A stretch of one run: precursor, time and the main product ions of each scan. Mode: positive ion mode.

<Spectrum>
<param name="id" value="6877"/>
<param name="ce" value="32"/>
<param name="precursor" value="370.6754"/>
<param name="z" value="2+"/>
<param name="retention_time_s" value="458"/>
<moz>86.096 74.060 119.082 132.102 84.045 511.240 370.674 230.112 639.298 496.162</moz>
<I>100 100 51 50 41 38 31 25 24 23</I>
</Spectrum>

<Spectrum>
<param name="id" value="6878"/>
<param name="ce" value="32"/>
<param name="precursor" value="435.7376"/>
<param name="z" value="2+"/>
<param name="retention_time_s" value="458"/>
<moz>72.081 212.140 631.342 403.229 532.273 240.134 113.071 405.703 251.139 114.055</moz>
<I>100 81 62 37 35 33 30 19 18 17</I>
</Spectrum>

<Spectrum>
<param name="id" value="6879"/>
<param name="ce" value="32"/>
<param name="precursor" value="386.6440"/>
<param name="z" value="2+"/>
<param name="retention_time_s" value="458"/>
<moz>86.096 132.102 364.630 283.048 386.644 347.114 212.013 355.037 258.019 74.060</moz>
<I>100 31 23 17 15 10 7 7 6 6</I>
</Spectrum>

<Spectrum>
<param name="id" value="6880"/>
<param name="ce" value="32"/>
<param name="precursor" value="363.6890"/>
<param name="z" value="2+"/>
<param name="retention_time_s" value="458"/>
<moz>86.096 132.102 195.087 299.096 167.093 353.019 376.163 281.033 110.072 178.062</moz>
<I>100 27 22 17 10 10 9 9 9 8</I>
</Spectrum>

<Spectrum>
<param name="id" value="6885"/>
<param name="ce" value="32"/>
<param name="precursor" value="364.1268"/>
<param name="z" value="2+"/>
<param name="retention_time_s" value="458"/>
<moz>86.097 132.102 299.098 195.086 276.095 110.072 136.076 281.028 353.017 299.595</moz>
<I>100 34 19 17 10 8 7 7 7 7</I>
</Spectrum>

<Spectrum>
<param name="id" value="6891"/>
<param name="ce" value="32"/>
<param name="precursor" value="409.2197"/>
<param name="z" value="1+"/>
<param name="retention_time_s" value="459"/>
<moz>293.156 391.215 292.157 81.070 165.078 166.083 86.097 84.082</moz>
<I>100 99 45 27 26 24 19 15</I>
</Spectrum>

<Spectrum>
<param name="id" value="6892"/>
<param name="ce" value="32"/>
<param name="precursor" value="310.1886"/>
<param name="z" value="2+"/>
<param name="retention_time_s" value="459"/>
<moz>287.186 278.676 110.072 287.689 296.915 288.192 156.078 208.882 264.185 255.182</moz>
<I>100 39 34 29 27 24 24 23 21 20</I>
</Spectrum>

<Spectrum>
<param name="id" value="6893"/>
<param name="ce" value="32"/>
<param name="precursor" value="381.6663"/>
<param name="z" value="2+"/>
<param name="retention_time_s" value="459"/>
<moz>86.097 363.151 132.102 84.045 486.937 471.692 129.647 222.124 55.921 163.592</moz>
<I>100 20 20 15 14 13 12 12 11 10</I>
</Spectrum>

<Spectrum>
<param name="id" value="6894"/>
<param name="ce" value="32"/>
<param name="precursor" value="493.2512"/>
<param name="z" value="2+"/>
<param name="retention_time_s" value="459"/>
<moz>212.140 72.081 532.274 746.367 240.134 647.300 113.071 88.040 747.363 195.113</moz>
<I>100 96 67 55 45 43 33 16 15 15</I>
</Spectrum>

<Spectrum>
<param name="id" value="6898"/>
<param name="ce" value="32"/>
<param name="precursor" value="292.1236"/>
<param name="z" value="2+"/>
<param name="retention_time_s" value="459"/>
<moz>86.096 292.121 234.610 470.157 355.129 225.018 243.029 381.112 302.103 338.103</moz>
<I>100 71 53 37 15 12 10 8 8 8</I>
</Spectrum>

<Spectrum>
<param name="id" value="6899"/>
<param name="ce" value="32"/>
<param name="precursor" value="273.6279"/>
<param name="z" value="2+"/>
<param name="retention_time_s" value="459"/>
<moz>156.077 258.901 202.913 110.072 255.616 234.592 264.616 456.186 218.869 373.170</moz>
<I>100 72 47 46 42 37 37 29 24 23</I>
</Spectrum>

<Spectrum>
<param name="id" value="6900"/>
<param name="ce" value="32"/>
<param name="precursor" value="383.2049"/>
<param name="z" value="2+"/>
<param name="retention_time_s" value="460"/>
<moz>383.207 175.119 374.199 243.102 459.220 311.090 365.195 304.162 225.094 70.065</moz>
<I>100 65 41 37 28 21 21 18 14 14</I>
</Spectrum>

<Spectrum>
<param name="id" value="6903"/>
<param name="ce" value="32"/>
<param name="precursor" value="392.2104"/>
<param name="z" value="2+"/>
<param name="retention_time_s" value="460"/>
<moz>120.080 116.070 263.139 112.075 374.213 175.120 459.225 243.104 149.022 277.119</moz>
<I>100 95 54 45 44 43 43 40 37 35</I>
</Spectrum>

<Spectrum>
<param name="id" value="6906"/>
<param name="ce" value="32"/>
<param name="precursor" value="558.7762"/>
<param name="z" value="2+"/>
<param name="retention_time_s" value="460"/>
<moz>120.081 640.279 369.169 850.420 267.134 411.715 110.071 320.644 641.285 822.412</moz>
<I>100 74 34 34 23 23 20 19 14 13</I>
</Spectrum>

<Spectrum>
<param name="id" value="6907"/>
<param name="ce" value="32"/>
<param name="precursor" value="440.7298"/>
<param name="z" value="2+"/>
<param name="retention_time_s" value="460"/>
<moz>324.180 81.070 278.171 227.140 110.072 422.260 306.170 325.185 99.080 86.096</moz>
<I>100 24 21 18 17 15 14 13 12 12</I>
</Spectrum>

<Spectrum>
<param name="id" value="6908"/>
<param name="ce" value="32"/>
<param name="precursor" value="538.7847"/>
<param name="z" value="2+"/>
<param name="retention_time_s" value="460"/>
<moz>110.071 84.045 136.077 86.097 147.078 201.125 129.103 130.050 120.083 460.280</moz>
<I>100 90 59 54 51 48 43 37 30 29</I>
</Spectrum>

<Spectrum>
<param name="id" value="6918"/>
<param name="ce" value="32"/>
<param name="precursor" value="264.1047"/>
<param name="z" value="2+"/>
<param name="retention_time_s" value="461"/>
<moz>264.104 86.096 206.592 414.114 215.597 207.083 271.095 412.175 317.102 299.088</moz>
<I>100 73 29 28 19 16 12 10 9 8</I>
</Spectrum>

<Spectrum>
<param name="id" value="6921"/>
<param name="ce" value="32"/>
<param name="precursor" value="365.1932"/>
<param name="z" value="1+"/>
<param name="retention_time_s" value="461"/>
<moz>365.191 347.185 336.936 218.867 112.112 285.189 84.080</moz>
<I>100 18 5 4 3 3 2</I>
</Spectrum>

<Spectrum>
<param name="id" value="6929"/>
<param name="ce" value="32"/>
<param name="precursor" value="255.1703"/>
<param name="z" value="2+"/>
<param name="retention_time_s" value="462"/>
<moz>237.162 240.935 241.038 225.044 215.166 239.151 84.960 257.033 70.065 223.061</moz>
<I>100 86 73 50 38 38 35 33 31 31</I>
</Spectrum>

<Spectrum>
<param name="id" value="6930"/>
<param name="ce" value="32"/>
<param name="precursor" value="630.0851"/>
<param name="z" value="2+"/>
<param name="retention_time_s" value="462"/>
<moz>110.071 129.102 120.081 136.076 201.124 101.071 744.046 102.055 743.707 734.383</moz>
<I>100 34 26 25 23 18 17 12 11 10</I>
</Spectrum>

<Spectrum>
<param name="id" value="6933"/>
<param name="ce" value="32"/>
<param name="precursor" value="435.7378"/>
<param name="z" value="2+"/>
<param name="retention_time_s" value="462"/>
<moz>112.112 418.261 212.132 84.080 194.118 517.425 299.198 72.081 631.345 426.794</moz>
<I>100 70 69 67 60 55 46 44 44 43</I>
</Spectrum>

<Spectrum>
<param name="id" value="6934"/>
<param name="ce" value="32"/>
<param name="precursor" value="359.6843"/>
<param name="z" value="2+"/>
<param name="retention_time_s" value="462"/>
<moz>246.080 218.086 86.096 217.082 245.074 87.100 181.060 182.065 102.055 247.085</moz>
<I>100 83 80 72 44 29 26 18 17 15</I>
</Spectrum>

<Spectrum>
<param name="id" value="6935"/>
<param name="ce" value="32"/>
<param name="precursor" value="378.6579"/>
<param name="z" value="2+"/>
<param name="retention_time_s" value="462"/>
<moz>280.125 361.133 317.141 181.059 96.321 65.515 60.108 70.591</moz>
<I>100 62 44 41 26 26 26 26</I>
</Spectrum>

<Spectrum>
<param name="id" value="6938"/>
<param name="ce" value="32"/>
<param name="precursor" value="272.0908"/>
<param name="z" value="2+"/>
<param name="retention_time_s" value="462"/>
<moz>86.097 249.089 88.039 298.997 240.083 257.904 258.903 115.076 219.080 230.909</moz>
<I>100 31 28 28 19 18 16 14 12 11</I>
</Spectrum>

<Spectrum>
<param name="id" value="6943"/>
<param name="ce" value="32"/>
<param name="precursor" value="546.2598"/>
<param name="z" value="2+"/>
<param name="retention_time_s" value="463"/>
<moz>120.081 399.693 86.096 826.371 267.133 201.124 399.199 110.071 616.233 615.247</moz>
<I>100 37 34 29 27 21 20 20 19 19</I>
</Spectrum>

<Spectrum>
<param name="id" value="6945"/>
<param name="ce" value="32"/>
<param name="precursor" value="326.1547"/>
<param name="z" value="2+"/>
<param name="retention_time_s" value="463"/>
<moz>326.154 86.096 260.607 317.148 317.646 84.044 84.081 538.215 410.125 346.107</moz>
<I>100 32 11 8 8 7 7 6 5 5</I>
</Spectrum>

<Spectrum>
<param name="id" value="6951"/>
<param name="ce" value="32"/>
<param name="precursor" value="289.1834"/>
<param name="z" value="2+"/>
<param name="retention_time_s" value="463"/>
<moz>84.081 289.184 280.179 231.135 271.169 242.929 253.155 280.684 213.130 546.253</moz>
<I>100 89 39 37 33 24 23 21 20 19</I>
</Spectrum>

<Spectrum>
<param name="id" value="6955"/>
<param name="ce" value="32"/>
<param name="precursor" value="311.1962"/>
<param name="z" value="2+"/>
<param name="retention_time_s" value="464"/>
<moz>311.198 288.194 110.071 296.916 208.884 256.185 86.096 288.696 206.867 218.872</moz>
<I>100 67 66 64 47 42 35 29 25 25</I>
</Spectrum>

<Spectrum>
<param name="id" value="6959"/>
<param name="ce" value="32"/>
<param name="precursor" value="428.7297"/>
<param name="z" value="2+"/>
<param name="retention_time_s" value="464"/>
<moz>72.081 403.229 212.140 617.329 518.257 240.135 113.071 274.186 398.694 287.135</moz>
<I>100 88 80 49 37 31 30 29 25 19</I>
</Spectrum>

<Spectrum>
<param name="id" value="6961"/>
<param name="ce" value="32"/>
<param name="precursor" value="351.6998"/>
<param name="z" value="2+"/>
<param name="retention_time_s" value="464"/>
<moz>72.081 118.086 159.092 270.157 130.065 269.125 286.152 585.312 268.142 399.236</moz>
<I>100 81 75 67 43 37 31 30 24 23</I>
</Spectrum>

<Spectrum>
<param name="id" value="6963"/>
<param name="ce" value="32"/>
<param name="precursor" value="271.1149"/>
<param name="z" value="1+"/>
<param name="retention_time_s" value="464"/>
<moz>197.080 256.913</moz>
<I>100 37</I>
</Spectrum>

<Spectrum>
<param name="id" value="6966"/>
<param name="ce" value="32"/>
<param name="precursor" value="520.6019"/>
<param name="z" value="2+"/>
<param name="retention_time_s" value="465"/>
<moz>110.072 120.081 86.096 129.102 136.076 84.081 84.045 72.081 101.071 195.087</moz>
<I>100 92 87 72 59 59 51 23 17 16</I>
</Spectrum>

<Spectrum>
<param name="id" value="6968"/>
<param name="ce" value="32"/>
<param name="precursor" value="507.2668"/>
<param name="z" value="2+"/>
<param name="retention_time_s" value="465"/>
<moz>462.320 110.072 86.097 72.081 84.044 120.081 129.103 211.183 489.283 112.113</moz>
<I>100 81 63 59 37 32 26 24 24 23</I>
</Spectrum>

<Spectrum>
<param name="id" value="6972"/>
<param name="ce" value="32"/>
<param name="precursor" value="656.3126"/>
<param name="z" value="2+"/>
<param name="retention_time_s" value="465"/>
<moz>110.072 120.081 136.075 129.102 634.308 633.810 101.071 213.098 102.055 201.125</moz>
<I>100 40 38 35 23 20 17 16 13 13</I>
</Spectrum>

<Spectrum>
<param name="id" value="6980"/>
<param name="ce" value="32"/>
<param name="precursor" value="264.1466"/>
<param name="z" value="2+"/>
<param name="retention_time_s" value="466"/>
<moz>255.142 110.071 232.139 264.146 246.139 156.077 255.644 81.070 184.091 232.640</moz>
<I>100 44 35 34 29 28 27 24 15 14</I>
</Spectrum>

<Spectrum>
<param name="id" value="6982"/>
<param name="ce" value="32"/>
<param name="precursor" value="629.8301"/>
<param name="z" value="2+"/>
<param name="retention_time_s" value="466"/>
<moz>120.081 110.072 136.076 129.102 694.362 743.893 694.857 233.165 744.387 102.055</moz>
<I>100 66 63 53 23 18 16 16 15 13</I>
</Spectrum>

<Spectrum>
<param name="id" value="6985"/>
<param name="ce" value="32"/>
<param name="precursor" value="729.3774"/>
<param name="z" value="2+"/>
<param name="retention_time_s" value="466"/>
<moz>729.369 979.001 119.082 979.502 230.112 136.075 129.102 245.077 110.072 800.438</moz>
<I>100 70 65 54 50 39 38 37 32 28</I>
</Spectrum>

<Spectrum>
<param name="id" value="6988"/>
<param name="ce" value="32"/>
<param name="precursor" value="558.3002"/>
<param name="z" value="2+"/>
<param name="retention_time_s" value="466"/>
<moz>133.061 204.098 187.072 86.097 87.055 185.165 813.432 101.071 700.349 231.096</moz>
<I>100 44 31 23 14 14 11 11 9 9</I>
</Spectrum>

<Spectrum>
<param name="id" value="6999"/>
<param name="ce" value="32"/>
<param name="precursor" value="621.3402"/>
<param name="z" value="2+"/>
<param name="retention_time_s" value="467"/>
<moz>621.342 129.102 240.134 147.077 234.109 186.124 130.050 595.346 102.055 197.129</moz>
<I>100 86 16 14 13 13 10 9 8 7</I>
</Spectrum>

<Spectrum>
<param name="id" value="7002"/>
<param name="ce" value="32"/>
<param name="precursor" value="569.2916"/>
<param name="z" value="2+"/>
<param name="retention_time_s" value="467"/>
<moz>185.165 86.096 213.160 925.425 133.061 101.071 797.369 908.400 84.045 454.209</moz>
<I>100 97 41 40 39 38 36 33 30 30</I>
</Spectrum>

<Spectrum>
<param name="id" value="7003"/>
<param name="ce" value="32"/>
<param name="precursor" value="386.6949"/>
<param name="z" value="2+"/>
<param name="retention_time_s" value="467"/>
<moz>84.044 86.097 197.129 132.102 101.071 298.142 243.134 129.067 254.151 248.115</moz>
<I>100 87 51 48 38 33 30 22 19 17</I>
</Spectrum>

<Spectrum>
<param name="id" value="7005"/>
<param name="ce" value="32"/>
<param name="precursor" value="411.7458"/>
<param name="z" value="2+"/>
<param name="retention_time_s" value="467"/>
<moz>393.226 592.394 74.060 203.103 86.096 411.740 84.045 231.096 295.173 132.102</moz>
<I>100 88 81 74 38 35 35 34 29 29</I>
</Spectrum>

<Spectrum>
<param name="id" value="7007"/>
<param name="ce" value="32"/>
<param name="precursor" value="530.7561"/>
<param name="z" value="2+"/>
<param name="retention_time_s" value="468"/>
<moz>228.098 833.413 188.071 200.103 522.245 86.096 603.326 141.066 129.103 530.756</moz>
<I>100 77 65 57 55 53 50 48 39 38</I>
</Spectrum>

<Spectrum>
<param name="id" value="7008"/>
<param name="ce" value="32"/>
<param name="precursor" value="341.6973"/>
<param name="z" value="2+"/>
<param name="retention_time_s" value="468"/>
<moz>70.065 367.208 480.292 203.102 452.299 86.096 115.086 185.093 116.070 481.297</moz>
<I>100 56 44 36 29 19 11 11 11 10</I>
</Spectrum>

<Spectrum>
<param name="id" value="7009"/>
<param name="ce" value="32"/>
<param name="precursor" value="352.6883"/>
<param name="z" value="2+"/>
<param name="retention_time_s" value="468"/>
<moz>682.388 352.688 70.065 183.114 367.211 317.216 683.395 299.198 335.227 85.065</moz>
<I>100 99 48 44 40 39 36 36 32 31</I>
</Spectrum>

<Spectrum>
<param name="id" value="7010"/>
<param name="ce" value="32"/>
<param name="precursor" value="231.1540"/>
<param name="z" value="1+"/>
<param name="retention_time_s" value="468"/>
<moz>217.033 84.960 199.024 213.094 171.082 183.913 84.081 203.019 198.987 222.149</moz>
<I>100 55 50 48 45 43 40 36 35 31</I>
</Spectrum>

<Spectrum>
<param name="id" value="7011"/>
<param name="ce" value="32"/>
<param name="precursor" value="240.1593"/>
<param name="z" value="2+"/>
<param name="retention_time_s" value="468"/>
<moz>226.047 181.917 229.002 228.024 105.034 217.401 242.041 81.071 199.928 225.945</moz>
<I>100 67 43 43 42 38 36 36 30 29</I>
</Spectrum>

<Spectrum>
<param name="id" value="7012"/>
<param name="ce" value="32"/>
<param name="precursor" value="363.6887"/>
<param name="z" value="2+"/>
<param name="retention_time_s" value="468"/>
<moz>345.171 195.090 70.065 121.408 345.685 241.841 219.623 55.757</moz>
<I>100 79 68 68 64 64 62 57</I>
</Spectrum>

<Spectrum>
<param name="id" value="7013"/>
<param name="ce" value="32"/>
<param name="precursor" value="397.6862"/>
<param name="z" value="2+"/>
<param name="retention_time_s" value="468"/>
<moz>281.194 280.191 379.270 86.096 81.070 375.693 302.783 120.081 267.180 282.198</moz>
<I>100 42 18 18 15 9 7 7 6 6</I>
</Spectrum>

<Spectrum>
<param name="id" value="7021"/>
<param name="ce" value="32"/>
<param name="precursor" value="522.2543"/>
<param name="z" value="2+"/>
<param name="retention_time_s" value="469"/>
<moz>760.384 661.317 256.129 532.273 212.140 284.124 761.388 240.135 239.103 201.124</moz>
<I>100 75 59 49 40 33 30 28 22 20</I>
</Spectrum>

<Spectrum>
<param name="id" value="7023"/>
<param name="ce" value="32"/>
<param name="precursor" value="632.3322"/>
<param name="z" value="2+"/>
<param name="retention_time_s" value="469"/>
<moz>632.332 129.102 782.404 240.135 669.317 102.055 197.129 147.076 441.208 130.050</moz>
<I>100 26 7 7 6 6 5 5 5 5</I>
</Spectrum>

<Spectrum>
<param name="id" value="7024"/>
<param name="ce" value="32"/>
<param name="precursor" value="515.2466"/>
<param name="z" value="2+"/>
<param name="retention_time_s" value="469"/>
<moz>72.081 532.273 746.369 647.301 256.129 284.124 212.140 239.104 747.371 187.109</moz>
<I>100 69 54 53 42 23 22 17 16 14</I>
</Spectrum>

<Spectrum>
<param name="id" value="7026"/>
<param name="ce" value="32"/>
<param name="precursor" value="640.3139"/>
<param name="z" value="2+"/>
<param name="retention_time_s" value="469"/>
<moz>640.315 120.081 129.102 110.072 523.768 631.810 136.076 631.315 632.304 576.284</moz>
<I>100 16 16 12 11 11 8 7 6 5</I>
</Spectrum>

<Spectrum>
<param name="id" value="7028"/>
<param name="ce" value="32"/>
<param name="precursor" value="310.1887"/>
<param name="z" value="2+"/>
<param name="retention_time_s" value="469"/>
<moz>310.190 287.186 278.180 255.178 287.687 110.072 278.679 264.184 301.183 255.677</moz>
<I>100 85 44 33 31 24 19 16 16 13</I>
</Spectrum>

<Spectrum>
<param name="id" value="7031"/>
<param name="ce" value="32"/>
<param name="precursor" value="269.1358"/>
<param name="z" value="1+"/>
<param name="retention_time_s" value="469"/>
<moz>269.138 81.070</moz>
<I>100 5</I>
</Spectrum>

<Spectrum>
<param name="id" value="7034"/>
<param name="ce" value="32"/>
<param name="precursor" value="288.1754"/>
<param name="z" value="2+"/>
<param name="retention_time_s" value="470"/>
<moz>226.648 249.650 217.644 227.151 87.055 461.294 99.043 209.132 302.780 230.134</moz>
<I>100 61 34 32 29 23 23 21 18 16</I>
</Spectrum>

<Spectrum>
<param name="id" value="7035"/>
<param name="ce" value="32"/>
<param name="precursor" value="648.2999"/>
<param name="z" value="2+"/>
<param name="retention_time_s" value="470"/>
<moz>110.072 129.102 120.081 136.075 596.785 639.301 597.276 102.055 101.071 694.346</moz>
<I>100 93 67 37 33 28 27 22 18 18</I>
</Spectrum>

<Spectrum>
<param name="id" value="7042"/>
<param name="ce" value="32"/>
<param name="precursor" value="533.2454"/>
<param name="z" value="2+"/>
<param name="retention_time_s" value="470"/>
<moz>511.251 511.751 446.729 212.140 240.135 999.519 447.230 489.721 382.209</moz>
<I>100 45 12 8 5 4 4 3 3</I>
</Spectrum>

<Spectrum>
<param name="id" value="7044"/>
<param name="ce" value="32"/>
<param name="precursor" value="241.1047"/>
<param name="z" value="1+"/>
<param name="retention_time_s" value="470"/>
<moz>241.105 183.912 229.000 227.021 105.034 201.924 227.940 223.161 210.992 192.982</moz>
<I>100 71 33 31 22 20 17 9 8 8</I>
</Spectrum>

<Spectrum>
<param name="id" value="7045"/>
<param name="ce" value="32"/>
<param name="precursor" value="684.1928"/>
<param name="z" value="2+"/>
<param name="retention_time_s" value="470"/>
<moz>684.184 1345.393 110.072 1346.367 120.081 129.102 136.075 101.070 201.122 674.331</moz>
<I>100 19 15 13 6 4 4 3 2 2</I>
</Spectrum>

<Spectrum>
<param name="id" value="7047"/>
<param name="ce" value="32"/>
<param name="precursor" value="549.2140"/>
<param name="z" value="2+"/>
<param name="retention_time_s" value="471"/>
<moz>527.219 433.204 110.071 527.721 526.720 86.097 102.055 84.045 212.141 84.081</moz>
<I>100 59 57 34 34 31 28 25 24 23</I>
</Spectrum>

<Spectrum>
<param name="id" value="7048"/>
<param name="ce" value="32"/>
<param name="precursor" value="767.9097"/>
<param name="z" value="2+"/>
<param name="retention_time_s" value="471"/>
<moz>110.071 136.076 129.102 120.081 235.147 263.139 226.118 762.628 245.077 195.083</moz>
<I>100 74 67 49 40 25 19 16 16 15</I>
</Spectrum>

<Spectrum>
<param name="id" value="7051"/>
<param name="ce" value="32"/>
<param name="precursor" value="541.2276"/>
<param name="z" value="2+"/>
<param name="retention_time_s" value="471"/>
<moz>519.233 360.174 519.734 381.184 110.071 338.652 186.123 360.676 433.202 381.687</moz>
<I>100 57 40 29 19 18 16 15 15 14</I>
</Spectrum>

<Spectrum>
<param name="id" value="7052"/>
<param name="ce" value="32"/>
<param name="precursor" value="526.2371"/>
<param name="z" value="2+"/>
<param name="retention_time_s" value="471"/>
<moz>504.243 504.744 110.071 84.045 86.097 129.102 439.722 201.126 84.081 532.265</moz>
<I>100 38 36 17 17 13 11 11 11 7</I>
</Spectrum>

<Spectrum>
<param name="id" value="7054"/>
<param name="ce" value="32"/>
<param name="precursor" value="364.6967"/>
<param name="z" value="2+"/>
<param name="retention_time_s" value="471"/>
<moz>347.181 110.072 336.931 136.077 202.878 195.090 338.721 318.915 148.833 215.600</moz>
<I>100 74 73 48 42 40 34 33 31 31</I>
</Spectrum>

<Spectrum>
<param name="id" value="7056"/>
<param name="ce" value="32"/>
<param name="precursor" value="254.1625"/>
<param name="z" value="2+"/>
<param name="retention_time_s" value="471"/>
<moz>114.103 240.939 127.077 81.070 55.935 241.034 103.364 216.998</moz>
<I>100 67 65 39 27 26 22 19</I>
</Spectrum>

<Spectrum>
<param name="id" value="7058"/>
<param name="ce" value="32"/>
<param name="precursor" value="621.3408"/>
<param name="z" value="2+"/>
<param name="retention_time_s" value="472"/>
<moz>621.338 129.102 86.097 110.071 120.081 136.076 102.055 195.085 240.134 234.107</moz>
<I>100 76 53 45 31 20 15 11 10 10</I>
</Spectrum>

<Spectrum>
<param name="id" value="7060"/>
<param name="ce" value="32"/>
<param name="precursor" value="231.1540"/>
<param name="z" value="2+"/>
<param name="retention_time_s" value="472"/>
<moz>217.031 199.022 183.912 203.017 84.959 198.987 302.798 170.915 199.064 169.010</moz>
<I>100 46 33 29 27 25 21 19 19 17</I>
</Spectrum>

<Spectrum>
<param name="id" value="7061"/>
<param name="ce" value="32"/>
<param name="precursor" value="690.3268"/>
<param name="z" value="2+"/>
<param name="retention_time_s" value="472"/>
<moz>110.072 941.405 129.103 136.076 471.203 744.401 120.081 942.391 469.195 326.172</moz>
<I>100 100 64 48 33 32 29 29 28 26</I>
</Spectrum>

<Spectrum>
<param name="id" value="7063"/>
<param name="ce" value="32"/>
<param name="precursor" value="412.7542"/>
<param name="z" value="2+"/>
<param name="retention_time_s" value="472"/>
<moz>594.413 74.060 203.103 86.097 412.754 394.229 84.045 723.457 231.097 132.102</moz>
<I>100 88 80 50 48 42 39 38 36 25</I>
</Spectrum>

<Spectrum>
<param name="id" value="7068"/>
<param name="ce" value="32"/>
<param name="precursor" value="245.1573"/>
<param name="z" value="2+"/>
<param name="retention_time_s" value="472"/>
<moz>183.912 231.030 236.152 70.065 120.081 217.954 113.035 213.958 218.868 199.944</moz>
<I>100 98 89 60 57 43 38 35 34 29</I>
</Spectrum>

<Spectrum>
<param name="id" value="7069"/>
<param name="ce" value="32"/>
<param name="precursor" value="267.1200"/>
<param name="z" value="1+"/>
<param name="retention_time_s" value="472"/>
<moz>267.117 193.085 253.057 216.199 120.079 143.102</moz>
<I>100 31 22 10 8 7</I>
</Spectrum>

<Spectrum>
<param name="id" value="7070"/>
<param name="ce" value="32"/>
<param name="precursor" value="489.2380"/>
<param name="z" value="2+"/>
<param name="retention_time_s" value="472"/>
<moz>120.082 70.065 445.304 86.097 342.179 501.204 711.329 110.072 245.076 267.133</moz>
<I>100 79 48 48 46 39 38 35 25 24</I>
</Spectrum>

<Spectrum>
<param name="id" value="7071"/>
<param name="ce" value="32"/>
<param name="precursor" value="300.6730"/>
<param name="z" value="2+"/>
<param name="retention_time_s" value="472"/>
<moz>141.091 211.133 84.044 282.051 172.121 186.139 282.197 110.071 283.049 293.112</moz>
<I>100 89 55 53 46 41 35 28 28 26</I>
</Spectrum>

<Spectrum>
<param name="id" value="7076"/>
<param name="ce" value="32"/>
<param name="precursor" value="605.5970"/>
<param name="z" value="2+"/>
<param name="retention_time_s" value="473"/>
<moz>110.072 86.096 120.081 129.102 136.076 84.081 84.044 156.078 237.124 501.306</moz>
<I>100 51 33 31 30 26 21 21 17 16</I>
</Spectrum>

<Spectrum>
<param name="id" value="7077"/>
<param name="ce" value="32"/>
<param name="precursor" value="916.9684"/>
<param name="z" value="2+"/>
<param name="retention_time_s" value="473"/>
<moz>916.967 129.102 859.458 859.925 785.898 885.434 890.664 263.140 860.431 786.402</moz>
<I>100 17 15 13 8 7 6 6 5 5</I>
</Spectrum>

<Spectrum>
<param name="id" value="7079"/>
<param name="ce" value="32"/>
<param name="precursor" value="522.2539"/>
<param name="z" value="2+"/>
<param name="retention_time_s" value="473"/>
<moz>760.392 661.325 110.072 86.097 84.045 256.129 532.276 136.077 129.102 201.125</moz>
<I>100 98 68 63 63 62 61 53 47 46</I>
</Spectrum>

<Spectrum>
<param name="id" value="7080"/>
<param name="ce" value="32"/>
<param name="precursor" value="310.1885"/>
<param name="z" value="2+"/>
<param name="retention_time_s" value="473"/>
<moz>310.193 287.181 278.180 296.916 110.071 255.175 263.900 206.870 169.060 208.879</moz>
<I>100 66 59 49 49 41 39 30 30 29</I>
</Spectrum>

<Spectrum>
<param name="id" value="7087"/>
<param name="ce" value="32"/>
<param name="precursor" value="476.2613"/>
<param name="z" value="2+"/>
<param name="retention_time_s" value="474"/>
<moz>173.129 751.402 86.096 201.123 101.072 476.254 207.113 128.107 129.103 120.081</moz>
<I>100 25 21 16 15 11 11 9 8 8</I>
</Spectrum>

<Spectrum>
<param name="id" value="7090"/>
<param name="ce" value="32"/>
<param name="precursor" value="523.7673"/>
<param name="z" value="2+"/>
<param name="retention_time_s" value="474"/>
<moz>159.092 831.442 515.260 188.104 216.100 87.055 171.077 514.758 118.087 86.096</moz>
<I>100 52 43 41 35 34 31 30 30 28</I>
</Spectrum>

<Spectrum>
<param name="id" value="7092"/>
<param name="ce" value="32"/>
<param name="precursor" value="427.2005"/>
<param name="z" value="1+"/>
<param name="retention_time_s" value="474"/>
<moz>409.190 365.161 347.154 391.183 373.171 383.168 313.151 402.383</moz>
<I>100 54 19 19 12 8 7 7</I>
</Spectrum>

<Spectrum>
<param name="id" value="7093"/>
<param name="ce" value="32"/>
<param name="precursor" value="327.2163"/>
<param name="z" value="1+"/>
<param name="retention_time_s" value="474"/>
<moz>98.984 302.780 56.081 174.989 133.085</moz>
<I>100 51 31 30 29</I>
</Spectrum>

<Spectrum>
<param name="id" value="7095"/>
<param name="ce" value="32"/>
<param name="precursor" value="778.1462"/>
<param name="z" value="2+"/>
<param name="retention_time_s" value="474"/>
<moz>110.071 129.102 120.081 136.075 195.087 778.149 773.385 245.077 773.125 185.165</moz>
<I>100 63 49 33 22 20 19 16 16 14</I>
</Spectrum>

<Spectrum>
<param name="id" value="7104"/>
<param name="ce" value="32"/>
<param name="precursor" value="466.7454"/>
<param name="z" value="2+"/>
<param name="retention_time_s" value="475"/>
<moz>203.103 159.093 74.060 702.393 231.098 118.086 72.081 394.209 84.045 140.070</moz>
<I>100 94 72 69 57 55 49 46 40 38</I>
</Spectrum>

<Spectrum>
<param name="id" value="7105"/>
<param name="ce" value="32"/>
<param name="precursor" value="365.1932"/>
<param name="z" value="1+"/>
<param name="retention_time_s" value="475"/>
<moz>365.194 347.184 110.071 336.930 195.091 218.868</moz>
<I>100 4 1 1 1 1</I>
</Spectrum>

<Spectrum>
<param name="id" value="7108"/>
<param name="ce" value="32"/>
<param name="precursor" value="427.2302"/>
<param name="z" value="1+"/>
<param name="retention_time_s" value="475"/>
<moz>427.230 409.194 365.164 347.153 82.883</moz>
<I>100 4 3 2 2</I>
</Spectrum>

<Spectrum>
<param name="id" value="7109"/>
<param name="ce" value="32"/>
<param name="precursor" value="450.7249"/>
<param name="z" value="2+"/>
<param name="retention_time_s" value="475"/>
<moz>72.081 403.231 617.327 334.201 518.258 256.128 274.188 398.697 287.135 316.191</moz>
<I>100 70 50 46 43 33 26 23 17 16</I>
</Spectrum>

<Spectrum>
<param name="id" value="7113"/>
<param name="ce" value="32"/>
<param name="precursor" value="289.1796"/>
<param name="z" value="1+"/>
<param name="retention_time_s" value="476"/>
<moz>289.183 271.167 242.931 145.101 231.139 243.172 84.082 131.087 91.055 87.098</moz>
<I>100 79 34 27 22 17 16 16 16 15</I>
</Spectrum>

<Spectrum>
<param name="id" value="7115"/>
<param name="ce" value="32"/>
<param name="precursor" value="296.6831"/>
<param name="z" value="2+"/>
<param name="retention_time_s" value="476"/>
<moz>299.062 281.052 283.030 241.674 265.019 84.044 255.669 278.672 287.681 130.050</moz>
<I>100 20 19 7 6 5 5 4 4 4</I>
</Spectrum>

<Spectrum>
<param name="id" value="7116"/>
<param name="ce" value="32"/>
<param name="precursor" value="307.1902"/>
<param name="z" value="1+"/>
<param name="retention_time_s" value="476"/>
<moz>271.166 289.179 307.193 81.070 93.071 225.164 80.959</moz>
<I>100 98 78 64 56 52 41</I>
</Spectrum>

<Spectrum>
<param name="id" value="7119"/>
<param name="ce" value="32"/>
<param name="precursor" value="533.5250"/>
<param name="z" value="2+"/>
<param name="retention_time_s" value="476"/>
<moz>86.097 110.071 185.164 84.044 136.076 120.081 487.298 156.078 213.160 466.222</moz>
<I>100 58 23 21 20 17 16 12 10 10</I>
</Spectrum>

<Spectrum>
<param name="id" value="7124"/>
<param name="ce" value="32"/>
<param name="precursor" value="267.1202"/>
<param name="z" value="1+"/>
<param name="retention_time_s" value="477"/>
<moz>193.084 84.081 173.106</moz>
<I>100 46 37</I>
</Spectrum>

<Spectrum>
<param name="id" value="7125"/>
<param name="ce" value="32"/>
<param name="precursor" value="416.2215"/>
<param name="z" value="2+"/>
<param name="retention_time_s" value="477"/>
<moz>159.092 72.081 118.086 334.679 397.183 130.065 510.267 187.087 696.351 112.087</moz>
<I>100 66 61 43 37 30 28 21 20 18</I>
</Spectrum>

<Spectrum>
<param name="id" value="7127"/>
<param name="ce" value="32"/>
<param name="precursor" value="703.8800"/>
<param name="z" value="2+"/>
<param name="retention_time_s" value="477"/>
<moz>136.076 235.144 263.139 703.882 129.102 903.482 120.081 332.194 1144.634 242.150</moz>
<I>100 89 58 53 41 27 27 23 19 16</I>
</Spectrum>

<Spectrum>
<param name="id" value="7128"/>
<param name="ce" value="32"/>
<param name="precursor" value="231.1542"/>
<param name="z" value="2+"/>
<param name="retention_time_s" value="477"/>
<moz>222.149 217.034 84.081 213.146 199.024 105.034 84.960 198.985 193.129 192.120</moz>
<I>100 73 67 65 38 32 29 28 27 25</I>
</Spectrum>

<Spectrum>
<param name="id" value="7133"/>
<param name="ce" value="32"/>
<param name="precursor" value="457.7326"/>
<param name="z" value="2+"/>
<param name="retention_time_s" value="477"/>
<moz>72.081 631.341 532.274 403.231 256.129 405.704 212.140 632.343 201.123 239.102</moz>
<I>100 64 49 37 35 18 16 15 15 15</I>
</Spectrum>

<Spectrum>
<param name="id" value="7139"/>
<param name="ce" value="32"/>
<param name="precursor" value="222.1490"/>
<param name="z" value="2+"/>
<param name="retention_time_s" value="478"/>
<moz>225.043 227.022 207.031 213.144 84.081 222.152</moz>
<I>100 11 7 7 6 4</I>
</Spectrum>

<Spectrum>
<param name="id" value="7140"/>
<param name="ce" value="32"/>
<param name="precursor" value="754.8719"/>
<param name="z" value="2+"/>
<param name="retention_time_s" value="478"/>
<moz>110.072 743.617 743.874 120.081 129.102 743.362 744.127 136.072 739.365 245.078</moz>
<I>100 92 89 81 74 62 39 32 28 26</I>
</Spectrum>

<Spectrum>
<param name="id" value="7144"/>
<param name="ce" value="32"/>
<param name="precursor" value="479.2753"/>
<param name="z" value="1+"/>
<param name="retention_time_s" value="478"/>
<moz>434.286 110.071 72.081 84.046 462.261 70.065 461.264 350.232 84.080 81.070</moz>
<I>100 95 65 49 48 47 47 46 44 42</I>
</Spectrum>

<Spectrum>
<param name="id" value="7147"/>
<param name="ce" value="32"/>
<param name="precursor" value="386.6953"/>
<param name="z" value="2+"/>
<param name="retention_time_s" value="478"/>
<moz>86.096 84.044 132.102 197.129 101.071 243.132 298.139 241.120 129.066 254.151</moz>
<I>100 100 48 46 37 30 23 22 19 15</I>
</Spectrum>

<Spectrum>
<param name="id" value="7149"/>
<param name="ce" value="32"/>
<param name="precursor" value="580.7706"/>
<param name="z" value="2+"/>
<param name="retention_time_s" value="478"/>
<moz>120.081 640.281 850.419 267.134 86.097 411.716 822.419 369.170 249.124 641.277</moz>
<I>100 46 28 21 15 13 13 13 12 9</I>
</Spectrum>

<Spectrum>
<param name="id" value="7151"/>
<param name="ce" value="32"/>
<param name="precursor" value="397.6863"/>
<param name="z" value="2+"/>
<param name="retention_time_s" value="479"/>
<moz>86.097 375.689 84.044 132.103 367.180 156.102 637.283 554.253 376.197 213.125</moz>
<I>100 33 23 23 19 18 18 17 16 14</I>
</Spectrum>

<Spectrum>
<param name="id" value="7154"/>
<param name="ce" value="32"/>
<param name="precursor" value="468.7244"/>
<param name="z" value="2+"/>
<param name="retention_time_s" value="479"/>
<moz>120.081 129.102 446.729 565.824 165.102 84.081 86.096 276.133 447.229 240.135</moz>
<I>100 48 28 20 20 18 13 11 10 10</I>
</Spectrum>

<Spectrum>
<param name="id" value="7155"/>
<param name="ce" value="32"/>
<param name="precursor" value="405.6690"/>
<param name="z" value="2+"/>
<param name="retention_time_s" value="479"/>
<moz>383.674 327.132 86.097 304.622 384.173 240.103 327.634 225.097 120.082 318.623</moz>
<I>100 92 27 25 23 21 20 17 13 12</I>
</Spectrum>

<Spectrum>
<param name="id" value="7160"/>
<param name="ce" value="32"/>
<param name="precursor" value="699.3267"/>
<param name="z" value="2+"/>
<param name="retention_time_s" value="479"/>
<moz>110.071 851.120 851.460 120.081 201.124 677.333 460.280 233.165 808.435 101.071</moz>
<I>100 80 72 64 61 57 46 45 35 34</I>
</Spectrum>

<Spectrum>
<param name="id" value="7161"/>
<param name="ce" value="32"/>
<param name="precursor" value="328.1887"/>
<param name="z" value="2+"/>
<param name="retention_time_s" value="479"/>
<moz>328.189 305.186 273.178 296.181 282.183 305.688 110.071 319.183 273.677 296.679</moz>
<I>100 69 33 30 25 23 18 17 16 14</I>
</Spectrum>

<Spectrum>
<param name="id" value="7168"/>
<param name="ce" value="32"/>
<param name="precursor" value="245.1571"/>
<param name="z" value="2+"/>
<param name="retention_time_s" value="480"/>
<moz>236.152 70.065 114.102 183.912 81.070 175.118 227.145 194.125 236.654 260.200</moz>
<I>100 31 27 26 21 19 19 19 19 17</I>
</Spectrum>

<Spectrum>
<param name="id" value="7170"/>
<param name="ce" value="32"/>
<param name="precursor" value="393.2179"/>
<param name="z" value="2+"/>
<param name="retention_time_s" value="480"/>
<moz>259.084 243.105 175.121 459.225 225.094 395.369 691.155</moz>
<I>100 42 37 32 30 28 25</I>
</Spectrum>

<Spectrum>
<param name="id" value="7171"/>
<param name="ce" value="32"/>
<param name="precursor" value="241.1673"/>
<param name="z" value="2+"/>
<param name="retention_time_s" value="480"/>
<moz>183.912 105.034 227.939 229.001 201.923 227.024 243.019 208.989 353.243 223.161</moz>
<I>100 91 37 32 30 23 19 17 17 15</I>
</Spectrum>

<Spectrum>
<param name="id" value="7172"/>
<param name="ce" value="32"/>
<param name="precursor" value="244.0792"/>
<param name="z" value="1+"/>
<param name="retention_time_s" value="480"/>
<moz>244.076 226.068 181.917 185.911 166.068 229.928 199.927 197.944 84.960 203.880</moz>
<I>100 10 10 8 5 5 5 4 4 4</I>
</Spectrum>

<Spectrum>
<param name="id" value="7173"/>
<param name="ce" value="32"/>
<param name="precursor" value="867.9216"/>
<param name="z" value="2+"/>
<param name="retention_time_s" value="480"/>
<moz>867.911 853.101 853.439 853.774 120.081 852.764 211.181 129.102 854.105 859.410</moz>
<I>100 78 67 28 19 15 13 10 10 10</I>
</Spectrum>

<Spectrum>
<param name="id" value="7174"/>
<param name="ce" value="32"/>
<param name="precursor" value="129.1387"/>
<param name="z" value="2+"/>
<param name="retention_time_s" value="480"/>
<moz>115.015 84.044 127.035 113.019 84.081 112.113 133.025 129.138 97.004 69.070</moz>
<I>100 30 21 19 16 13 12 10 7 6</I>
</Spectrum>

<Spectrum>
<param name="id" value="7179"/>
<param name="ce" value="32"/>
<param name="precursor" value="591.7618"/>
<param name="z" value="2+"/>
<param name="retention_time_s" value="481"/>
<moz>569.768 570.268 120.081 110.071 86.097 129.102 84.081 136.076 84.044 102.055</moz>
<I>100 59 37 36 30 25 20 20 18 9</I>
</Spectrum>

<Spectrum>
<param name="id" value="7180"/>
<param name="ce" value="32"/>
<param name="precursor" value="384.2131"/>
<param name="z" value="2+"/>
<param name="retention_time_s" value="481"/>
<moz>175.119 375.210 243.102 459.214 225.090 366.196 215.661 433.202 286.159 311.090</moz>
<I>100 81 67 51 47 37 34 31 27 26</I>
</Spectrum>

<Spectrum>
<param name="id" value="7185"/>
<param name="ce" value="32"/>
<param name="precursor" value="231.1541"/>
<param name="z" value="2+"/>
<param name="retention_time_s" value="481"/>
<moz>222.149 213.143 84.081 217.078 217.032 84.960 81.070 222.650 192.121 86.097</moz>
<I>100 67 65 30 27 27 24 22 22 16</I>
</Spectrum>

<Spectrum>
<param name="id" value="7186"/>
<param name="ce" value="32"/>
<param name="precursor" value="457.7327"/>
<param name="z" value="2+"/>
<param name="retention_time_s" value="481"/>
<moz>440.217 72.081 422.198 324.124 110.072 112.112 901.326 631.325 201.123 433.461</moz>
<I>100 66 51 40 30 28 27 25 25 25</I>
</Spectrum>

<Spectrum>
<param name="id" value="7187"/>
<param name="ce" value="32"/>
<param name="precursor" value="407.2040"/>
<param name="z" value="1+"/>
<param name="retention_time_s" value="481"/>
<moz>407.208 302.803 389.190 157.092 380.802 112.957</moz>
<I>100 7 5 4 4 4</I>
</Spectrum>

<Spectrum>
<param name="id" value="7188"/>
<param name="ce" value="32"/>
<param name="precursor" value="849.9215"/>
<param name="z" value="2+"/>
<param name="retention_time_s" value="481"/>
<moz>666.321 120.081 129.102 765.389 849.912 503.256 136.076 389.212 243.145 244.092</moz>
<I>100 92 62 51 50 49 44 39 35 33</I>
</Spectrum>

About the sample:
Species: Homo sapiens
Acquired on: Thermo Q Exactive HF-X Orbitrap
Preparation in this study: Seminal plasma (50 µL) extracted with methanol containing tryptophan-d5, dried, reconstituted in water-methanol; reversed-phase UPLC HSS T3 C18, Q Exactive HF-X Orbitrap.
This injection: material: seminal plasma; birth outcome: Not-live birth; clinical group: normal semen quality; chromatography: Reversed phase; Acquity UPLC HSS T3 C18 (100 x 2.1mm, 1.8um)
Data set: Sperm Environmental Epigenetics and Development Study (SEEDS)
